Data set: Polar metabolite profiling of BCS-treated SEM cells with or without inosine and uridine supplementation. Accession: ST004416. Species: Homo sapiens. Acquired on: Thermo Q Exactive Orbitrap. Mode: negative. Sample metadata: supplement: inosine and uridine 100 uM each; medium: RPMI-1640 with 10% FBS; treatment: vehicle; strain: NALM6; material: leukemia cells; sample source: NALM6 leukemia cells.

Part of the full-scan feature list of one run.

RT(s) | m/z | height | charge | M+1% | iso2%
426 | 166.033 | 3.2e5 | - | - | -
426 | 116.984 | 3.1e5 | - | - | -
426 | 329.062 | 2.9e5 | - | - | -
426 | 558.998 | 2.9e5 | - | - | -
426 | 488.042 | 2.9e5 | - | - | -
426 | 277.943 | 2.7e5 | - | - | -
426 | 320.062 | 2.3e5 | - | - | -
426 | 76.764 | 2.2e5 | - | - | -
426 | 476.072 | 1.9e5 | - | - | -
427 | 353.036 | 2.5e5 | - | - | -
427 | 131.036 | 2.1e5 | - | - | -
427 | 227.202 | 1.9e5 | - | - | -
428 | 88.040 | 1.9e6 | - | - | -
428 | 167.990 | 2.0e5 | - | - | -
428 | 792.938 | 1.7e5 | - | - | -
428 | 229.036 | 1.7e5 | - | - | -
428 | 74.025 | 1.7e5 | - | - | -
429 | 181.073 | 1.4e6 | - | - | -
429 | 326.188 | 2.8e5 | - | - | -
429 | 123.010 | 2.2e5 | - | - | -
429 | 129.032 | 2.1e5 | - | - | -
429 | 335.207 | 1.8e5 | - | - | -
429 | 288.975 | 1.8e5 | - | - | -
429 | 257.030 | 1.6e5 | - | - | -
429 | 83.762 | 1.5e5 | - | - | -
430 | 189.041 | 1.2e6 | - | - | -
430 | 416.947 | 2.2e5 | - | - | -
430 | 171.140 | 1.5e5 | - | - | -
431 | 114.021 | 3.7e5 | - | - | -
431 | 154.982 | 2.0e5 | - | - | -
431 | 144.031 | 1.6e5 | - | - | -
431 | 284.267 | 1.6e5 | - | - | -
431 | 143.109 | 1.6e5 | - | - | -
431 | 184.980 | 1.4e5 | - | - | -
431 | 276.041 | 1.3e5 | - | - | -
431 | 448.078 | 1.3e5 | - | - | -
431 | 375.057 | 1.2e5 | - | - | -
432 | 144.008 | 1.0e6 | - | - | -
432 | 128.984 | 3.5e5 | - | - | -
432 | 198.987 | 1.6e5 | - | - | -
434 | 75.009 | 1.4e6 | - | - | -
434 | 293.176 | 3.8e5 | - | - | -
434 | 76.970 | 3.2e5 | - | - | -
434 | 202.037 | 1.8e5 | - | - | -
434 | 292.068 | 1.6e5 | - | - | -
434 | 820.574 | 1.6e5 | - | - | -
434 | 183.031 | 9.3e4 | - | - | -
435 | 80.965 | 8.6e5 | - | - | -
435 | 262.065 | 4.4e5 | - | - | -
435 | 334.057 | 3.8e5 | - | - | -
435 | 341.975 | 3.1e5 | - | - | -
435 | 295.885 | 2.2e5 | - | - | -
435 | 353.089 | 2.1e5 | - | - | -
435 | 363.074 | 2.0e5 | - | - | -
435 | 361.058 | 1.8e5 | - | - | -
435 | 169.015 | 1.7e5 | - | - | -
435 | 248.973 | 1.7e5 | - | - | -
435 | 109.042 | 1.7e5 | - | - | -
435 | 199.171 | 1.6e5 | - | - | -
435 | 333.063 | 1.5e5 | - | - | -
435 | 212.975 | 1.4e5 | - | - | -
435 | 377.072 | 1.4e5 | - | - | -
436 | 343.052 | 1.0e6 | - | - | -
436 | 100.040 | 5.5e5 | - | - | -
436 | 102.020 | 5.1e5 | - | - | -
436 | 133.016 | 5.0e5 | - | - | -
436 | 275.002 | 4.2e5 | - | - | -
436 | 625.951 | 2.4e5 | - | - | -
436 | 297.883 | 2.1e5 | - | - | -
436 | 538.010 | 2.0e5 | - | - | -
436 | 238.979 | 1.7e5 | - | - | -
436 | 315.057 | 1.6e5 | - | - | -
436 | 226.040 | 1.6e5 | - | - | -
436 | 214.986 | 1.3e5 | - | - | -
436 | 146.047 | 1.2e5 | - | - | -
437 | 495.079 | 3.7e5 | - | - | -
437 | 497.024 | 2.8e5 | - | - | -
437 | 437.074 | 2.5e5 | - | - | -
437 | 178.993 | 2.1e5 | - | - | -
437 | 161.027 | 1.8e5 | - | - | -
437 | 100.986 | 1.7e5 | - | - | -
437 | 165.020 | 1.7e5 | - | - | -
437 | 423.058 | 1.6e5 | - | - | -
437 | 239.004 | 1.3e5 | - | - | -
438 | 281.051 | 1.4e6 | 1 | 18 | -
438 | 380.052 | 8.6e5 | - | - | -
438 | 380.064 | 6.6e5 | - | - | -
438 | 163.020 | 6.3e5 | - | - | -
438 | 362.054 | 6.0e5 | - | - | -
438 | 160.026 | 5.5e5 | - | - | -
438 | 141.021 | 3.8e5 | - | - | -
438 | 373.078 | 2.9e5 | - | - | -
438 | 73.029 | 2.7e5 | - | - | -
438 | 377.053 | 2.5e5 | - | - | -
438 | 167.990 | 1.7e5 | - | - | -
438 | 108.005 | 1.2e5 | - | - | -
438 | 118.006 | 9.1e4 | - | - | -
439 | 350.041 | 6.9e5 | - | - | -
439 | 322.047 | 3.7e5 | - | - | -
439 | 123.903 | 1.8e5 | - | - | -
439 | 118.016 | 1.4e5 | - | - | -
439 | 82.030 | 1.2e5 | - | - | -
439 | 137.106 | 1.1e5 | - | - | -
441 | 285.025 | 2.9e5 | - | - | -
441 | 322.980 | 2.4e5 | - | - | -
441 | 95.980 | 1.8e5 | - | - | -
442 | 212.076 | 5.1e5 | - | - | -
442 | 346.059 | 3.0e5 | - | - | -
442 | 85.004 | 2.0e5 | - | - | -
442 | 81.046 | 1.8e5 | - | - | -
442 | 493.063 | 1.5e5 | - | - | -
442 | 367.014 | 1.2e5 | - | - | -
443 | 353.053 | 1.8e6 | 1 | 18 | -
443 | 323.043 | 1.3e6 | 1 | 16 | -
443 | 75.009 | 8.8e5 | - | - | -
443 | 375.998 | 4.9e5 | - | - | -
443 | 382.052 | 4.5e5 | - | - | -
443 | 166.055 | 4.3e5 | - | - | -
443 | 367.033 | 2.5e5 | - | - | -
443 | 409.079 | 2.0e5 | - | - | -
443 | 143.036 | 1.5e5 | - | - | -
444 | 189.022 | 3.5e5 | - | - | -
444 | 142.016 | 2.2e5 | - | - | -
444 | 397.043 | 2.0e5 | - | - | -
444 | 112.005 | 1.5e5 | - | - | -
444 | 267.072 | 1.4e5 | - | - | -
444 | 140.037 | 1.4e5 | - | - | -
444 | 234.062 | 1.2e5 | - | - | -
445 | 289.037 | 1.8e6 | - | - | -
445 | 145.005 | 5.6e5 | - | - | -
445 | 305.032 | 3.5e5 | - | - | -
445 | 439.089 | 2.7e5 | - | - | -
445 | 331.028 | 2.1e5 | - | - | -
445 | 215.978 | 1.3e5 | - | - | -
446 | 420.127 | 7.8e5 | - | - | -
446 | 346.046 | 5.0e5 | - | - | -
446 | 333.027 | 3.5e5 | - | - | -
446 | 421.043 | 2.8e5 | - | - | -
446 | 392.133 | 2.4e5 | - | - | -
446 | 131.025 | 1.9e5 | - | - | -
446 | 349.022 | 1.9e5 | - | - | -
446 | 304.067 | 1.8e5 | - | - | -
446 | 193.036 | 1.6e5 | - | - | -
446 | 287.040 | 1.3e5 | - | - | -
447 | 256.096 | 1.1e6 | - | - | -
447 | 83.014 | 6.8e5 | - | - | -
447 | 288.041 | 5.6e5 | - | - | -
447 | 391.069 | 3.5e5 | - | - | -
447 | 197.983 | 2.2e5 | - | - | -
447 | 291.008 | 1.7e5 | - | - | -
447 | 405.067 | 1.6e5 | - | - | -
447 | 411.095 | 1.5e5 | - | - | -
449 | 98.967 | 1.1e6 | - | - | -
449 | 393.048 | 4.0e5 | - | - | -
449 | 467.085 | 3.8e5 | - | - | -
449 | 226.049 | 2.6e5 | - | - | -
449 | 316.117 | 2.3e5 | - | - | -
449 | 379.088 | 1.9e5 | - | - | -
449 | 199.992 | 1.5e5 | - | - | -
449 | 207.015 | 1.2e5 | - | - | -
450 | 197.023 | 7.5e5 | - | - | -
450 | 439.148 | 6.7e5 | 1 | 18 | -
450 | 316.036 | 6.0e5 | - | - | -
450 | 363.093 | 2.7e5 | - | - | -
450 | 506.981 | 2.3e5 | - | - | -
450 | 166.016 | 2.3e5 | - | - | -
450 | 214.986 | 1.7e5 | - | - | -
450 | 114.999 | 1.5e5 | - | - | -
451 | 438.093 | 2.8e5 | - | - | -
451 | 447.138 | 2.5e5 | - | - | -
451 | 78.959 | 1.7e5 | - | - | -
452 | 402.117 | 1.4e6 | 1 | 20 | -
452 | 379.032 | 8.6e5 | - | - | -
452 | 344.031 | 6.8e5 | - | - | -
452 | 448.122 | 6.2e5 | - | - | -
452 | 318.035 | 3.6e5 | - | - | -
452 | 210.034 | 2.3e5 | - | - | -
452 | 351.074 | 1.9e5 | - | - | -
452 | 139.024 | 1.5e5 | - | - | -
453 | 199.806 | 5.8e5 | - | - | -
453 | 432.127 | 5.0e5 | - | - | -
453 | 308.099 | 3.4e5 | - | - | -
453 | 144.994 | 2.7e5 | - | - | -
453 | 212.998 | 1.6e5 | - | - | -
454 | 197.809 | 1.3e6 | - | - | -
454 | 195.812 | 9.2e5 | - | - | -
454 | 390.048 | 3.6e5 | - | - | -
454 | 348.046 | 2.5e5 | - | - | -
454 | 422.996 | 2.2e5 | - | - | -
456 | 145.006 | 1.3e6 | - | - | -
456 | 409.043 | 8.3e5 | - | - | -
456 | 305.015 | 4.4e5 | - | - | -
456 | 346.031 | 3.9e5 | - | - | -
456 | 378.036 | 2.8e5 | - | - | -
456 | 365.043 | 2.4e5 | - | - | -
457 | 130.063 | 7.9e5 | - | - | -
457 | 664.118 | 7.6e5 | 1 | 42 | -
457 | 158.995 | 4.7e5 | - | - | -
458 | 134.047 | 4.6e5 | - | - | -
458 | 371.047 | 3.5e5 | - | - | -
